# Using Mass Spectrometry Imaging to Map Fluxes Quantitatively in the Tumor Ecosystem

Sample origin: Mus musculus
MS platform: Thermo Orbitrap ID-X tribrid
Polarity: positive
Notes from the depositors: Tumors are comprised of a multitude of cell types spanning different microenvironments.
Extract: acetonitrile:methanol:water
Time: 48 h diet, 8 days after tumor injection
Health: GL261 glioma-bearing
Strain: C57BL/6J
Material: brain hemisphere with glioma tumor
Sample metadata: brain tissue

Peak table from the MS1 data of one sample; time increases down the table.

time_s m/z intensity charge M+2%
40 492.324 6.4e4 - -
44 821.590 5.7e4 - -
44 880.512 5.4e4 - -
45 106.844 8.3e4 - -
45 816.647 7.8e4 - -
45 81.730 7.8e4 - -
45 741.525 7.3e4 - -
45 720.554 7.2e4 - -
45 87.735 6.8e4 - -
45 91.054 4.0e4 - -
47 190.145 7.6e4 - -
47 820.589 6.6e4 - -
49 821.639 7.2e4 - -
49 84.510 5.6e4 - -
49 804.554 5.3e4 - -
49 860.614 4.6e4 - -
49 84.621 4.5e4 - -
49 567.027 4.2e4 - -
50 84.732 8.3e4 - -
50 281.138 8.1e4 - -
50 801.658 8.0e4 - -
50 424.278 7.9e4 - -
50 783.661 7.5e4 - -
50 703.575 6.0e4 - -
50 84.510 5.7e4 - -
50 392.228 5.1e4 - -
50 121.101 4.1e4 - -
52 802.663 7.2e4 1 -
52 348.202 5.9e4 - -
52 113.059 5.6e4 - -
52 295.117 3.2e4 - -
54 264.181 6.8e4 - -
54 511.327 6.4e4 - -
54 756.643 6.4e4 - -
54 786.672 5.7e4 - -
54 478.380 4.7e4 - -
54 104.037 4.6e4 - -
54 758.649 4.4e4 - -
54 184.073 4.0e4 - -
55 414.761 7.3e4 - -
